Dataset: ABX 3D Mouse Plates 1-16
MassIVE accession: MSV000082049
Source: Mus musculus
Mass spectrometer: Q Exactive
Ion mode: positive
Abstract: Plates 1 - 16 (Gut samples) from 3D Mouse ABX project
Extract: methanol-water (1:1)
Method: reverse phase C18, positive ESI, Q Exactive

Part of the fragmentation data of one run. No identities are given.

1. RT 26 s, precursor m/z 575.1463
ions = {136.0619: 14, 159.0280: 100, 175.0228: 76, 291.0695: 36, 307.0650: 64}

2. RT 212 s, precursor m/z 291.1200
ions = {59.9834: 5, 126.8735: 7, 214.1234: 6, 288.2725: 6, 291.1202: 100}

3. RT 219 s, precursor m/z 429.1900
ions = {86.0966: 12, 197.7756: 6, 418.6917: 8, 429.1881: 100}

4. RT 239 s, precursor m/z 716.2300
ions = {56.0500: 27, 70.0654: 31, 72.0811: 14, 74.0603: 26, 76.0218: 11, 84.0445: 70, 84.0809: 58, 86.0965: 100, 87.0553: 20, 101.0710: 10, 102.0550: 40, 104.0529: 16, 120.0808: 31, 129.1022: 56}

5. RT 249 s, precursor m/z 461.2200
ions = {60.0811: 9, 97.8910: 6, 126.0248: 12, 185.0983: 100, 229.0880: 79, 230.0953: 6, 415.1725: 7, 461.2147: 87}

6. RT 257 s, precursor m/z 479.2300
ions = {89.8872: 50, 213.2175: 57, 270.7908: 57, 279.1213: 65, 303.8442: 64, 335.1461: 100, 337.1228: 78}

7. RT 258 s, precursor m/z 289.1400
ions = {64.8929: 5, 77.0438: 5, 90.9768: 57, 102.8618: 5, 143.0837: 5, 147.0815: 5, 271.1322: 5, 271.1682: 5, 289.1409: 100}

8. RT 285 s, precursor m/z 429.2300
ions = {79.0768: 1, 324.9304: 1, 337.9916: 1, 347.9221: 1, 394.0023: 1, 429.2251: 100}

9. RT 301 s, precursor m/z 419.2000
ions = {75.0604: 4, 149.1399: 4, 219.0992: 10, 275.1262: 5, 291.1195: 10, 419.1992: 100}

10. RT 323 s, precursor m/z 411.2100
ions = {94.0045: 4, 226.2599: 5, 411.2141: 100}

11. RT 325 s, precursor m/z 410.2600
ions = {161.0900: 6, 269.1365: 6, 410.2607: 100}

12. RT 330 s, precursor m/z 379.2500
ions = {205.0836: 17, 209.1152: 7, 267.9190: 4, 277.1408: 6, 333.1663: 4, 379.2466: 100}

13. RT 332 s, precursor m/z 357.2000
ions = {83.8993: 6, 211.0400: 7, 217.0806: 9, 221.0087: 6, 229.1599: 7, 245.1983: 6, 339.1942: 12, 339.2327: 8, 357.2033: 100}

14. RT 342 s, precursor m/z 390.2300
ions = {80.1079: 6, 93.0697: 11, 109.0651: 9, 119.0855: 11, 147.0810: 7, 149.0955: 9, 165.9659: 7, 259.1307: 14, 269.3092: 6, 297.1982: 7, 390.2334: 100}

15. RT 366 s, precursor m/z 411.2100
ions = {72.9806: 3, 243.0896: 3, 258.7383: 3, 325.1770: 25, 333.1780: 3, 351.1856: 11, 365.2021: 7, 393.1962: 5, 411.2141: 100}

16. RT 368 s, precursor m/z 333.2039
ions = {67.0545: 7, 71.0495: 5, 79.0544: 5, 81.0335: 5, 81.0701: 8, 91.0541: 9, 107.0493: 11, 109.0646: 17, 119.0853: 7, 145.1009: 6, 169.1010: 7, 187.1106: 6, 193.1239: 5, 333.2042: 100}

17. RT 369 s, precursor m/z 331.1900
ions = {67.0543: 4, 81.0701: 5, 88.0758: 5, 105.0698: 5, 106.0864: 6, 121.0652: 4, 145.1003: 5, 173.0957: 4, 183.1168: 5, 219.0995: 6, 271.2029: 5, 299.2028: 5, 312.3267: 5, 331.1880: 100}

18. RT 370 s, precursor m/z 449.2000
ions = {78.9111: 6, 84.9145: 6, 136.9316: 12, 143.1342: 6, 152.8277: 6, 154.9417: 34, 172.9528: 99, 190.9631: 23, 210.9678: 31, 228.9785: 39, 393.1696: 10, 449.1990: 100}

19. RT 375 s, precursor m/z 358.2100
ions = {56.9653: 4, 129.0689: 5, 143.0849: 5, 159.1168: 4, 317.1786: 43, 318.1831: 6, 335.1891: 100, 353.2006: 18, 358.2063: 5}

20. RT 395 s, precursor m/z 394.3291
ions = {89.0594: 2, 167.0627: 2, 210.8766: 2, 394.3288: 100}

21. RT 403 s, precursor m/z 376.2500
ions = {62.0630: 6, 268.2050: 7, 335.1894: 33, 353.2007: 100, 376.2529: 99}

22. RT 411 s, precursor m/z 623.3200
ions = {86.0966: 17, 184.0735: 100, 185.0764: 12, 186.0779: 5, 265.0084: 4, 283.0182: 17, 341.3051: 16, 443.2524: 8}

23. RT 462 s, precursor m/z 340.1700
ions = {132.9954: 16, 142.9796: 15, 144.9958: 16, 159.0113: 21, 172.9904: 18, 176.9855: 52, 185.0267: 17, 187.0063: 35, 191.0011: 100, 192.0023: 16, 201.0218: 15, 205.0161: 32, 227.0370: 39, 241.0535: 21}

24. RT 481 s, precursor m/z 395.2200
ions = {116.9720: 39, 116.9844: 29, 145.0159: 28, 158.9950: 36, 173.0109: 73, 174.9900: 82, 177.0056: 52, 181.0522: 21, 185.0117: 25, 187.0262: 24, 189.0059: 72, 313.1661: 34, 331.1776: 100, 349.1881: 51}

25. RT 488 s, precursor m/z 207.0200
ions = {115.9642: 100, 116.9722: 6, 133.9747: 38, 165.9909: 6, 184.0016: 10}

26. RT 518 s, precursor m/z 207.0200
ions = {115.9642: 100, 116.9721: 6, 133.9748: 36, 165.9914: 4, 184.0016: 10}

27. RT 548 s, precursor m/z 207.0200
ions = {115.9642: 100, 116.9719: 4, 133.9747: 38, 165.9910: 7, 184.0017: 12}

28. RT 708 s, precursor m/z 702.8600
ions = {90.9768: 48, 158.9643: 44, 226.9518: 100, 362.9275: 13}

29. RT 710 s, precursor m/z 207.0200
ions = {115.9642: 100, 116.9724: 6, 133.9748: 37, 165.9911: 7, 184.0019: 11}
